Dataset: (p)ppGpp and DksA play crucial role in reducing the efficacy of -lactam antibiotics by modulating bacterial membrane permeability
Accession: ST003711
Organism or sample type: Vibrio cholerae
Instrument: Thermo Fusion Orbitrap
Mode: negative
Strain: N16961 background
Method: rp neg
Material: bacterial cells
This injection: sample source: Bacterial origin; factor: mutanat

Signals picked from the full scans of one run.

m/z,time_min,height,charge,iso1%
243.9563,8.88,1.8e4,-,-
92.9278,8.88,1.6e4,-,-
297.0169,8.88,1.3e4,-,-
413.0256,8.88,1.3e4,-,-
504.8647,8.88,1.2e4,-,-
251.0114,8.88,1.2e4,-,-
216.9372,8.88,1.1e4,-,-
230.9892,8.88,9.1e3,-,-
401.0261,8.88,8.7e3,-,-
345.0181,8.88,7.9e3,-,-
228.9636,8.88,7.4e3,-,-
425.0256,8.88,7.0e3,-,-
371.0151,8.91,2.6e4,-,-
267.0063,8.91,2.0e4,-,-
459.8844,8.91,1.6e4,-,-
229.0095,8.91,1.4e4,-,-
355.0037,8.91,9.7e3,-,-
317.9515,8.91,9.5e3,-,-
433.0117,8.94,3.3e4,-,-
343.0195,8.94,3.1e4,-,-
322.9774,8.94,2.9e4,-,-
315.0075,8.94,2.7e4,-,-
469.9131,8.94,2.7e4,-,-
348.9932,8.94,2.2e4,-,-
255.0062,8.94,2.0e4,-,-
94.9948,8.94,1.9e4,-,-
270.9813,8.94,1.7e4,-,-
317.0230,8.94,1.6e4,-,-
298.9965,8.94,1.5e4,-,-
389.0252,8.94,1.3e4,-,-
275.0123,8.94,1.2e4,-,-
424.0117,8.94,1.1e4,-,-
396.9945,8.94,9.6e3,-,-
289.0281,8.94,8.9e3,-,-
873.4908,8.94,8.8e3,-,-
313.8807,8.94,8.6e3,-,-
374.9067,8.97,3.3e4,-,-
394.9762,8.97,2.3e4,-,-
130.9835,8.97,1.9e4,-,-
397.0306,8.97,1.5e4,-,-
383.0512,8.97,1.3e4,-,-
527.8719,8.97,1.2e4,-,-
325.9065,8.97,1.2e4,-,-
376.9038,8.97,1.1e4,-,-
329.0231,8.97,1.1e4,-,-
487.0039,8.97,1.0e4,-,-
166.0509,9.00,3.4e4,-,-
274.9924,9.00,3.3e4,-,-
283.0014,9.00,2.8e4,-,-
286.9923,9.00,2.5e4,-,-
240.9289,9.00,2.0e4,-,-
254.9863,9.00,1.8e4,-,-
347.0136,9.00,1.8e4,-,-
220.9844,9.00,1.8e4,-,-
298.8876,9.00,1.1e4,-,-
272.9968,9.03,3.1e4,-,-
344.9962,9.03,3.1e4,-,-
307.0186,9.03,2.7e4,-,-
537.9006,9.03,1.8e4,-,-
430.9284,9.03,1.3e4,-,-
334.9774,9.03,1.3e4,-,-
277.0113,9.03,1.2e4,-,-
195.0051,9.03,1.1e4,-,-
396.8913,9.03,1.1e4,-,-
287.0125,9.06,3.4e4,-,-
367.0198,9.06,2.7e4,-,-
499.0026,9.06,2.5e4,-,-
447.0274,9.06,2.4e4,-,-
221.0820,9.06,2.4e4,-,-
442.8941,9.06,2.3e4,-,-
479.0335,9.06,1.9e4,-,-
588.8980,9.06,1.8e4,-,-
316.9869,9.06,1.7e4,-,-
385.0308,9.06,1.6e4,-,-
359.9929,9.06,1.5e4,-,-
415.0575,9.06,1.3e4,-,-
578.8692,9.06,1.2e4,-,-
537.0007,9.06,9.3e3,-,-
389.0055,9.09,3.4e4,-,-
294.9536,9.09,3.0e4,-,-
162.9823,9.09,2.8e4,-,-
312.9910,9.09,2.7e4,-,-
497.0241,9.09,2.7e4,-,-
339.0048,9.09,2.6e4,-,-
319.0186,9.09,2.4e4,-,-
214.9937,9.09,2.2e4,-,-
401.0418,9.09,2.2e4,-,-
299.0124,9.09,2.0e4,-,-
398.9901,9.09,1.9e4,-,-
308.9164,9.09,1.9e4,-,-
293.0027,9.09,1.8e4,-,-
510.8815,9.09,1.6e4,-,-
372.9742,9.09,1.6e4,-,-
236.9793,9.09,1.6e4,-,-
301.0078,9.09,1.5e4,-,-
235.0001,9.09,1.3e4,-,-
446.9913,9.09,1.1e4,-,-
162.9987,9.09,1.0e4,-,-
365.0042,9.12,3.0e4,-,-
318.9985,9.12,2.0e4,-,-
292.9826,9.12,1.8e4,-,-
360.9922,9.12,1.7e4,-,-
295.0018,9.12,1.6e4,-,-
342.9836,9.12,1.6e4,-,-
349.0292,9.12,1.4e4,-,-
445.0318,9.12,1.3e4,-,-
569.0073,9.12,1.1e4,-,-
559.0411,9.12,1.1e4,-,-
258.9812,9.15,2.8e4,-,-
404.9806,9.15,2.5e4,-,-
403.0212,9.15,2.4e4,-,-
417.1557,9.15,1.9e4,-,-
463.0384,9.15,1.7e4,-,-
321.0145,9.15,1.5e4,-,-
313.0105,9.15,1.3e4,-,-
393.0162,9.18,3.1e4,-,-
397.0103,9.18,3.0e4,-,-
349.0089,9.18,1.9e4,-,-
326.9035,9.18,1.8e4,-,-
435.0274,9.18,1.7e4,-,-
159.9792,9.18,1.5e4,-,-
170.9442,9.18,1.4e4,-,-
331.0182,9.18,1.1e4,-,-
313.1196,9.21,3.1e4,-,-
290.9874,9.21,3.0e4,-,-
296.9778,9.21,2.8e4,-,-
399.0261,9.21,2.4e4,-,-
463.0018,9.21,2.4e4,-,-
445.0114,9.21,2.1e4,-,-
375.0257,9.21,1.6e4,-,-
327.0242,9.21,1.1e4,-,-
212.9971,9.21,1.0e4,-,-
483.0448,9.23,2.6e4,-,-
310.9932,9.23,1.9e4,-,-
178.9937,9.23,1.4e4,-,-
377.0038,9.26,2.6e4,-,-
477.0379,9.26,1.3e4,-,-
406.9956,9.29,3.3e4,-,-
317.0029,9.29,3.1e4,-,-
357.0154,9.29,2.7e4,-,-
431.0323,9.29,2.2e4,-,-
433.0480,9.29,2.2e4,-,-
329.2335,9.29,2.0e4,-,-
477.0170,9.29,2.0e4,-,-
345.0147,9.29,1.9e4,-,-
411.0260,9.29,1.8e4,-,-
425.0226,9.29,1.7e4,-,-
427.0211,9.29,1.7e4,-,-
160.9760,9.29,1.5e4,-,-
359.0128,9.29,1.5e4,-,-
515.0145,9.32,3.3e4,-,-
157.0117,9.32,3.3e4,-,-
436.9868,9.32,3.2e4,-,-
518.9896,9.32,2.6e4,-,-
453.0176,9.32,2.3e4,-,-
561.0364,9.32,2.2e4,-,-
379.0197,9.32,2.0e4,-,-
339.0247,9.32,1.5e4,-,-
334.9774,9.32,1.1e4,-,-
443.0321,9.32,1.1e4,-,-
551.0158,9.32,1.1e4,-,-
411.0067,9.35,3.3e4,-,-
547.0208,9.35,3.2e4,-,-
471.0080,9.35,3.0e4,-,-
400.9855,9.35,2.9e4,-,-
366.9994,9.35,2.9e4,-,-
439.0011,9.35,2.7e4,-,-
481.0290,9.35,2.7e4,-,-
363.0055,9.35,2.6e4,-,-
421.0112,9.35,2.6e4,-,-
529.0301,9.35,2.3e4,-,-
381.0151,9.35,2.1e4,-,-
369.0151,9.35,2.1e4,-,-
424.9860,9.35,2.1e4,-,-
461.0229,9.35,1.9e4,-,-
383.0148,9.35,1.8e4,-,-
441.0163,9.35,1.7e4,-,-
511.0397,9.35,1.6e4,-,-
391.0199,9.35,1.6e4,-,-
330.9825,9.35,1.5e4,-,-
577.0315,9.35,1.5e4,-,-
383.0308,9.35,1.4e4,-,-
465.0542,9.35,1.4e4,-,-
454.9777,9.35,1.4e4,-,-
280.9855,9.35,1.3e4,-,-
495.0448,9.35,1.3e4,-,-
449.0429,9.35,1.2e4,-,-
589.0315,9.35,1.1e4,-,-
356.9956,9.38,3.3e4,-,-
533.0417,9.38,3.2e4,-,-
392.9806,9.38,2.9e4,-,-
443.0131,9.38,2.7e4,-,-
429.0166,9.38,2.5e4,-,-
480.9927,9.38,2.5e4,-,-
362.9879,9.38,2.4e4,-,-
448.9871,9.38,1.6e4,-,-
298.9761,9.38,1.6e4,-,-
416.9810,9.38,1.3e4,-,-
363.0247,9.38,1.1e4,-,-
378.9831,9.41,1.5e4,-,-
